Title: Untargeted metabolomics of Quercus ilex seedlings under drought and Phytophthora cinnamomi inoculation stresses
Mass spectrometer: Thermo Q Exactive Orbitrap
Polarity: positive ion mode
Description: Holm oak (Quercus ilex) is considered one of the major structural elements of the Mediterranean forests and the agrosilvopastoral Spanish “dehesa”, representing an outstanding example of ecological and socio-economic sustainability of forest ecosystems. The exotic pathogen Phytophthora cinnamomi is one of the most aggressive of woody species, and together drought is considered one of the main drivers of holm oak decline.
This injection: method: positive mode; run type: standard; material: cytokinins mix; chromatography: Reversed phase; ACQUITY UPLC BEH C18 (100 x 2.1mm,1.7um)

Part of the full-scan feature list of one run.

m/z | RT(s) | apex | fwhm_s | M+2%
227.9561 | 33 | 2.9e5 | 7 | -
201.0235 | 33 | 2.5e5 | 8 | -
416.8722 | 33 | 1.6e5 | 3 | -
159.9819 | 33 | 1.5e5 | 5 | -
218.9843 | 33 | 1.5e5 | 5 | -
332.8844 | 33 | 1.5e5 | 3 | -
232.9353 | 33 | 1.4e5 | 4 | -
184.0257 | 33 | 9.3e4 | 4 | -
218.9566 | 33 | 9.2e4 | 3 | -
186.9924 | 34 | 8.4e5 | 9 | -
171.0332 | 34 | 7.2e5 | 7 | -
238.9791 | 34 | 6.6e5 | 7 | -
224.9635 | 34 | 5.9e5 | 7 | -
445.8258 | 34 | 5.7e5 | 5 | -
243.9429 | 34 | 5.6e5 | 7 | -
116.0106 | 34 | 3.9e5 | 7 | -
210.0183 | 34 | 3.9e5 | 7 | -
247.9740 | 34 | 3.2e5 | 7 | -
206.9530 | 34 | 2.9e5 | 7 | -
112.9997 | 34 | 2.7e5 | 156 | -
266.9339 | 34 | 2.4e5 | 5 | -
213.9406 | 34 | 2.2e5 | 9 | -
252.9182 | 34 | 2.1e5 | 7 | -
304.9298 | 34 | 1.8e5 | 6 | -
175.9967 | 34 | 1.7e5 | 8 | -
195.9302 | 34 | 1.4e5 | 7 | -
146.9739 | 34 | 1.4e5 | 10 | -
198.9087 | 34 | 1.4e5 | 7 | -
165.9623 | 34 | 1.1e5 | 7 | -
185.9372 | 34 | 1.1e5 | 3 | -
215.9367 | 34 | 1.0e5 | 3 | -
218.9427 | 34 | 1.0e5 | 3 | -
263.0524 | 34 | 9.6e4 | 6 | -
196.9609 | 34 | 1.1e6 | 5 | -
281.8985 | 34 | 8.0e5 | 7 | -
224.9481 | 34 | 5.6e5 | 7 | -
158.9976 | 34 | 4.0e5 | 8 | -
347.8489 | 34 | 2.9e5 | 5 | -
313.9245 | 34 | 2.4e5 | 6 | -
233.9583 | 34 | 2.3e5 | 4 | -
